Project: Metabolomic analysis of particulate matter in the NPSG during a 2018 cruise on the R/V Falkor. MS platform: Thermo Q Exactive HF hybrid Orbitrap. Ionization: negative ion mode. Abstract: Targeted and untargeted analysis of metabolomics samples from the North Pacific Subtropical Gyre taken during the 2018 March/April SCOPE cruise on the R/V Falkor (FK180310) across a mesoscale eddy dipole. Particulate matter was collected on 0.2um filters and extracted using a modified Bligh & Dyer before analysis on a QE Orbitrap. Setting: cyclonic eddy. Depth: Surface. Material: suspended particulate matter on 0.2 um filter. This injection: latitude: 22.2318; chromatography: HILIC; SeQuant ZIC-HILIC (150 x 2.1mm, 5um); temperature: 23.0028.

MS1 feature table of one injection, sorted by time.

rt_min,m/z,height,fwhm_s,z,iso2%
18.44,173.977,7.7e4,11,-,-
18.45,107.024,4.8e5,19,-,-
18.45,201.077,2.4e5,18,-,-
18.45,94.029,1.5e5,15,-,-
18.45,188.057,1.4e5,15,-,-
18.45,272.925,7.1e4,16,-,-
18.47,89.013,1.7e5,5,-,-
18.47,256.947,1.5e5,11,-,-
18.47,142.040,7.6e4,10,-,-
18.48,216.089,2.5e5,4,-,-
18.48,156.056,1.6e5,12,-,-
18.48,96.056,1.5e5,48,-,-
18.48,135.055,1.5e5,27,-,-
18.48,159.030,1.0e5,4,-,-
18.48,225.089,1.0e5,6,-,-
18.48,196.062,9.1e4,9,-,-
18.48,208.950,8.1e4,8,-,-
18.48,96.976,7.8e4,5,-,-
18.50,157.015,9.8e4,9,-,-
18.50,134.984,9.4e4,8,-,-
18.51,124.051,3.7e5,21,-,-
18.51,162.067,3.4e5,16,-,-
18.51,69.008,2.6e5,15,-,-
18.51,138.030,1.9e5,14,-,-
18.51,135.970,1.8e5,73,-,-
18.51,140.046,1.7e5,13,-,-
18.51,123.019,1.6e5,21,-,-
18.51,110.043,1.6e5,10,-,-
18.51,134.071,1.5e5,18,-,-
18.51,139.050,1.5e5,16,-,-
18.51,193.073,1.2e5,11,-,-
18.51,94.913,1.2e5,14,-,-
18.51,160.062,1.1e5,9,-,-
18.51,164.082,1.1e5,7,-,-
18.51,127.050,1.1e5,23,-,-
18.51,98.966,7.7e4,6,-,-
18.53,146.071,2.1e5,13,-,-
18.53,178.062,1.4e5,6,-,-
18.53,185.082,1.3e5,41,-,-
18.53,215.093,9.1e4,6,-,-
18.54,89.023,1.3e5,20,-,-
18.56,60.974,1.5e5,26,-,-
18.60,90.009,4.5e5,4,-,-
18.60,119.024,2.4e5,4,-,-
18.60,191.057,1.8e5,27,-,-
18.60,110.024,1.3e5,15,-,-
18.62,96.959,4.2e5,29,-,-
18.62,94.992,9.5e4,13,-,-
18.65,60.870,5.6e5,5,-,-
18.65,60.975,2.0e5,33,-,-
18.65,227.347,1.7e5,5,-,-
18.65,135.982,1.1e5,56,-,-
18.65,143.070,9.9e4,20,-,-
18.66,125.899,1.1e5,7,-,-
18.68,149.046,2.7e5,13,-,-
18.68,171.138,8.7e4,10,-,-
18.70,93.008,3.9e5,5,-,-
18.70,60.957,2.9e5,101,-,-
18.70,133.040,2.8e5,8,-,-
18.70,164.046,1.9e5,15,-,-
18.70,190.073,1.6e5,30,-,-
18.70,174.067,1.5e5,20,-,-
18.70,119.060,1.4e5,25,-,-
18.70,184.062,1.3e5,38,-,-
18.70,164.082,1.1e5,9,-,-
18.70,136.979,9.1e4,12,-,-
18.70,200.094,7.9e4,13,-,-
18.70,176.046,7.9e4,6,-,-
18.74,60.973,1.6e5,19,-,-
18.74,127.050,8.5e4,14,-,-
18.74,228.089,8.2e4,5,-,-
18.76,157.015,8.5e4,8,-,-
18.79,116.933,1.3e5,70,-,-
18.80,60.870,6.0e5,8,-,-
18.80,61.027,2.8e5,23,-,-
18.80,114.019,2.6e5,5,-,-
18.80,84.008,1.2e5,5,-,-
18.80,105.959,8.7e4,12,-,-
18.82,120.019,9.6e4,9,-,-
18.82,173.977,9.4e4,10,-,-
18.83,134.960,8.7e4,15,-,-
18.85,127.039,1.3e5,98,-,-
18.89,139.050,1.2e5,30,-,-
18.94,143.070,1.1e5,20,-,-
18.95,129.091,1.1e5,14,-,-
18.97,60.967,4.8e5,5,-,-
18.97,61.017,4.2e5,7,-,-
18.97,210.078,1.2e5,6,-,-
18.98,116.927,1.2e5,18,-,-
18.98,94.029,1.0e5,10,-,-
18.98,134.960,9.7e4,14,-,-
18.98,165.078,9.6e4,26,-,-
19.00,119.024,1.8e5,5,-,-
19.00,135.055,1.4e5,9,-,-
19.00,203.093,8.2e4,8,-,-
19.01,61.002,3.4e5,8,-,-
19.01,160.979,1.1e5,15,-,-
19.03,60.978,1.6e5,12,-,-
19.05,60.870,5.0e5,7,-,-
19.05,96.911,1.2e5,8,-,-
19.05,108.056,1.2e5,28,-,-
19.05,199.062,9.9e4,8,-,-
19.05,184.062,9.7e4,7,-,-
19.06,115.039,1.7e5,10,-,-
19.06,89.023,1.1e5,16,-,-
19.09,80.916,2.1e5,53,-,-
19.09,69.008,2.0e5,57,-,-
19.09,227.350,1.8e5,89,-,-
19.09,185.082,1.5e5,16,-,-
19.11,95.979,1.1e5,17,-,-
19.12,61.003,2.8e5,8,-,-
19.12,67.029,1.6e5,8,-,-
19.12,96.008,1.5e5,56,-,-
19.12,94.004,1.5e5,12,-,-
19.12,84.008,1.4e5,14,-,-
19.12,133.059,1.4e5,8,-,-
19.12,98.035,1.0e5,5,-,-
19.14,94.913,1.2e5,5,-,-
19.14,249.970,1.1e5,38,-,-
19.15,101.023,1.3e5,47,-,-
19.17,61.027,2.3e5,20,-,-
19.17,87.019,1.1e5,9,-,-
19.18,60.974,1.6e5,17,-,-
19.18,85.028,1.2e5,40,-,-
19.20,60.870,5.1e5,16,-,-
19.21,157.015,1.0e5,20,-,-
19.23,114.935,2.7e5,67,-,-
19.23,214.933,1.3e5,16,-,-
19.23,164.082,9.4e4,9,-,-
19.24,150.959,1.8e5,182,-,-
19.24,190.073,1.7e5,6,-,-
19.24,200.094,1.0e5,6,-,-
19.24,96.910,8.9e4,11,-,-
19.24,100.003,7.3e4,6,-,-
19.26,138.030,1.6e5,41,-,-
19.26,94.913,1.1e5,13,-,-
19.26,110.024,1.0e5,23,-,-
19.26,183.067,9.5e4,7,-,-
19.26,203.057,8.6e4,4,-,-
19.26,187.098,7.2e4,8,-,-
19.27,139.050,1.6e5,4,-,-
19.27,127.050,1.6e5,4,-,-
19.30,339.905,1.8e5,10,-,-
19.30,213.073,9.2e4,13,-,-
19.32,171.138,9.0e4,20,-,-
19.32,186.933,8.0e4,8,-,-
19.32,160.978,7.6e4,9,-,-
19.35,61.010,1.8e5,67,-,-
19.35,246.930,1.1e5,6,-,-
19.37,256.947,2.3e5,37,-,-
19.37,272.925,9.2e4,6,-,-
19.38,129.091,1.4e5,24,-,-
19.38,203.093,1.2e5,18,-,-
19.38,210.078,9.3e4,6,-,-
19.38,265.910,8.9e4,10,-,-
19.38,162.030,7.8e4,5,-,-
19.38,135.067,6.7e4,6,-,-
19.40,61.001,5.6e5,9,-,-
19.40,191.093,8.3e4,5,-,-
19.41,280.906,9.2e4,12,-,-
19.43,94.004,1.7e5,25,-,-
19.43,110.043,1.3e5,11,-,-
19.43,222.915,1.3e5,18,-,-
19.43,147.030,1.2e5,18,-,-
19.43,149.035,7.9e4,8,-,-
19.44,137.940,3.3e5,43,-,-
19.44,140.046,2.2e5,24,-,-
19.44,216.089,1.7e5,8,-,-
19.46,60.974,1.7e5,20,-,-
19.46,67.029,1.6e5,5,-,-
19.46,174.067,1.6e5,10,-,-
19.46,185.082,1.3e5,16,-,-
19.46,115.014,8.5e4,11,-,-
19.47,219.175,3.8e5,410,-,-
19.47,78.918,1.4e5,78,-,-
19.47,230.967,7.4e4,9,-,-
19.49,60.870,4.6e5,5,-,-
19.49,60.979,2.0e5,37,-,-
19.49,61.005,1.6e5,5,-,-
19.49,108.039,1.2e5,22,-,-
19.50,61.027,2.7e5,33,-,-
19.50,121.028,1.3e5,65,-,-
19.50,109.941,1.1e5,37,-,-
19.50,111.936,7.0e4,6,-,-
19.52,214.933,1.2e5,6,-,-
19.53,184.937,2.6e5,26,-,-
19.53,61.010,1.4e5,10,-,-
19.53,213.149,9.7e4,16,-,-
19.56,105.959,1.2e5,15,-,-
19.58,227.352,1.5e5,7,-,-
19.59,228.089,9.9e4,16,-,-
19.61,89.023,1.2e5,42,-,-
19.61,214.080,7.2e4,4,-,-
19.64,186.933,9.8e4,12,-,-
19.65,60.870,6.1e5,12,-,-
19.65,191.093,8.3e4,5,-,-
19.67,118.040,5.4e5,5,-,-
19.67,171.067,4.9e5,24,-,-
19.67,157.051,4.8e5,9,-,-
19.67,159.067,4.4e5,14,-,-
19.67,186.078,3.5e5,7,-,-
19.67,190.073,1.8e5,22,-,-
19.67,140.046,1.7e5,29,-,-
19.67,173.082,1.7e5,10,-,-
19.67,94.029,1.6e5,32,-,-
19.67,184.062,1.3e5,28,-,-
19.67,67.029,1.2e5,6,-,-
19.67,158.046,1.1e5,11,-,-
19.67,110.024,9.2e4,5,-,-
19.69,121.051,6.1e5,8,-,-
19.69,107.043,3.9e5,16,-,-
19.69,121.040,3.8e5,8,-,-
19.69,162.067,3.6e5,8,-,-
19.69,93.008,3.2e5,8,-,-
19.69,164.046,2.5e5,9,-,-
19.69,178.061,2.4e5,4,-,-
19.69,139.050,2.1e5,8,-,-
19.69,123.019,2.0e5,29,-,-
19.69,138.030,1.9e5,47,-,-
19.69,150.030,1.7e5,26,-,-
19.69,89.013,1.6e5,27,-,-
19.69,160.062,1.6e5,6,-,-
19.69,84.019,1.4e5,36,-,-
19.69,339.905,1.3e5,8,-,-
19.69,112.039,1.3e5,13,-,-
19.69,120.019,1.2e5,9,-,-
19.69,104.024,1.1e5,9,-,-
19.69,135.982,1.1e5,26,-,-
19.72,133.984,5.2e5,20,-,-
19.72,256.947,1.5e5,24,-,-
19.73,61.998,1.7e5,8,-,-
19.73,95.979,1.2e5,6,-,-
19.73,85.028,1.0e5,9,-,-
19.73,105.959,6.8e4,5,-,-
19.75,60.870,5.4e5,5,-,-
19.75,75.008,2.4e5,67,-,-
19.75,110.043,2.1e5,31,-,-
19.75,96.008,1.9e5,30,-,-
19.75,98.035,1.8e5,9,-,-
19.75,127.050,1.5e5,51,-,-
19.75,94.963,1.5e5,108,-,-
19.75,174.067,1.3e5,10,-,-
19.75,203.057,1.2e5,16,-,-
19.75,94.992,8.1e4,9,-,-
19.75,259.119,7.6e4,11,-,-
19.76,61.009,1.3e5,16,-,-
19.76,160.979,9.5e4,6,-,-
19.81,61.017,3.2e5,12,-,-
19.82,60.957,2.4e5,9,-,-
19.82,135.970,1.0e5,9,-,-
19.84,135.982,8.4e4,5,-,-
19.84,97.065,8.2e4,12,-,-
19.85,94.913,1.3e5,24,-,-
19.85,191.093,9.3e4,16,-,-
19.85,126.030,8.7e4,11,-,-
19.85,272.924,8.4e4,6,-,-
19.85,177.041,8.3e4,7,-,-
19.87,94.992,1.1e5,15,-,-
19.88,94.004,1.3e5,12,-,-
19.88,213.073,9.3e4,9,-,-
19.88,322.919,9.2e4,6,-,-
19.90,174.974,2.2e5,10,-,-
19.90,61.009,1.5e5,15,-,-
19.90,108.039,8.7e4,8,-,-
19.90,134.960,8.6e4,7,-,-
19.90,176.046,8.6e4,18,-,-
19.91,249.970,1.3e5,25,-,-
19.91,107.037,9.6e4,7,-,-
19.93,60.870,5.8e5,9,-,-
19.93,173.977,1.9e5,25,-,-
19.93,134.071,1.7e5,31,-,-
19.93,179.057,1.3e5,15,-,-
19.94,150.066,4.6e5,25,-,-
19.94,133.051,4.4e5,10,-,-
19.94,90.009,4.4e5,6,-,-
19.94,119.024,3.1e5,31,-,-
19.94,147.067,3.1e5,35,-,-
19.94,80.964,3.0e5,51,-,-
19.94,133.040,2.7e5,19,-,-
19.94,198.078,2.1e5,39,-,-
19.94,188.954,2.0e5,15,-,-
19.94,60.974,1.8e5,25,-,-
19.94,150.030,1.7e5,24,-,-
19.94,96.911,1.7e5,8,-,-
19.94,119.060,1.5e5,7,-,-
19.94,61.004,1.4e5,9,-,-
19.94,158.035,1.3e5,9,-,-
19.94,339.905,1.0e5,15,-,-
19.94,225.089,9.9e4,9,-,-
19.96,99.019,3.9e5,10,-,-
19.96,69.008,2.9e5,13,-,-
19.96,173.046,2.6e5,8,-,-
19.96,113.035,2.3e5,20,-,-
19.96,151.050,1.9e5,5,-,-
19.96,160.062,1.6e5,12,-,-
19.96,116.933,1.5e5,28,-,-
19.96,60.979,1.3e5,15,-,-
19.96,112.039,1.3e5,7,-,-
19.96,210.078,1.3e5,4,-,-
19.97,198.956,2.2e5,16,-,-
19.97,280.906,2.2e5,15,-,-
19.97,239.949,1.7e5,7,-,-
19.97,214.933,1.6e5,20,-,-
19.97,95.979,1.0e5,8,-,-
19.99,135.019,1.4e5,5,-,-
19.99,164.082,1.1e5,10,-,-
20.00,81.045,5.5e5,64,-,-
20.00,240.946,1.9e5,16,-,-
20.00,150.961,1.6e5,7,-,-
20.00,215.093,1.2e5,47,-,-
20.00,104.024,1.1e5,16,-,-
20.02,238.949,4.7e5,17,-,-
20.02,114.985,3.8e5,12,-,-
20.06,121.028,1.3e5,29,-,-
20.06,203.093,1.3e5,14,-,-
20.06,346.877,1.1e5,8,-,-
20.08,142.962,5.4e5,27,-,-
20.08,152.046,2.7e5,23,-,-
20.08,300.895,1.8e5,27,-,-
20.08,98.035,1.8e5,14,-,-
20.08,135.055,1.7e5,40,-,-
20.08,165.077,1.4e5,28,-,-
20.08,240.424,1.2e5,7,-,-
20.08,260.420,1.0e5,8,-,-
20.09,304.921,3.5e5,17,1,-
20.09,370.893,2.1e5,17,-,-
20.09,116.024,2.0e5,41,-,-
20.09,60.974,1.4e5,4,-,-
20.09,188.057,1.3e5,28,-,-
20.09,330.900,1.2e5,18,-,-
20.09,244.906,1.1e5,4,-,-
20.11,114.985,4.2e5,10,-,-
20.11,196.935,3.7e5,32,-,-
20.11,172.062,2.5e5,44,-,-
20.11,108.039,1.5e5,7,-,-
20.12,259.920,3.9e5,16,-,-
20.12,230.924,1.6e5,4,-,-
20.14,239.923,3.2e5,17,-,-
20.14,208.953,3.2e5,23,-,-
20.14,353.876,2.8e5,10,-,-
20.14,227.351,2.2e5,33,-,-
20.14,238.913,1.2e5,8,-,-
20.14,366.384,1.1e5,5,-,-
20.15,292.906,4.5e5,16,-,-
20.15,332.899,1.8e5,6,-,-
20.15,248.945,1.6e5,14,-,-
20.15,101.034,1.5e5,29,-,-
20.15,84.008,1.3e5,19,-,-
20.17,346.389,2.0e5,13,-,-
20.17,452.852,1.7e5,11,-,-
20.17,61.009,1.6e5,9,-,-
20.18,399.869,1.8e5,18,-,-
20.18,140.046,1.7e5,16,-,-
20.18,139.050,1.7e5,11,-,-
20.18,100.039,1.5e5,88,-,-
20.20,123.055,4.5e5,49,-,-
20.20,206.937,3.7e5,31,-,-
20.20,189.078,3.1e5,16,-,-
20.20,137.035,2.7e5,38,-,-
20.20,379.875,2.6e5,27,-,-
20.20,333.880,2.6e5,15,-,-
20.20,247.912,2.2e5,16,-,-
20.20,280.898,2.0e5,10,-,-
20.20,492.829,1.3e5,7,-,-
20.20,74.961,1.3e5,11,-,-
20.23,61.027,2.6e5,15,-,-
20.23,76.987,1.8e5,7,-,-
20.24,484.836,5.6e5,23,-,-
20.24,431.856,2.9e5,10,-,-
20.24,392.887,1.6e5,13,-,-
20.24,185.082,1.3e5,4,-,-
20.24,161.082,1.3e5,8,-,-
20.26,288.920,3.9e5,16,-,-
20.26,439.844,1.8e5,6,-,-
20.26,459.842,1.8e5,5,-,-
20.26,61.009,1.6e5,19,-,-
20.27,345.888,5.4e5,21,1,-
20.27,110.035,4.4e5,15,-,-
20.27,121.040,4.1e5,12,-,-
20.27,107.043,3.8e5,14,-,-
20.27,187.062,3.2e5,14,-,-
20.27,161.046,3.2e5,5,-,-
20.27,60.957,3.1e5,10,-,-
20.27,186.078,2.5e5,22,-,-
20.27,202.073,2.4e5,22,-,-
20.27,160.051,2.4e5,13,-,-
20.27,190.073,2.0e5,16,-,-
20.27,94.029,1.7e5,13,-,-
20.27,173.082,1.5e5,13,-,-
20.29,124.051,4.3e5,11,-,-
20.29,353.896,4.2e5,39,-,-
20.29,287.924,3.9e5,29,-,-
20.29,97.040,3.2e5,13,-,-
20.29,325.892,3.2e5,15,-,-
20.29,146.035,2.4e5,16,-,-
20.29,177.077,2.3e5,77,-,-
20.29,96.008,2.0e5,12,-,-
20.32,406.859,2.6e5,11,-,-
20.32,512.824,1.8e5,14,-,-
20.33,180.926,3.6e5,30,-,-
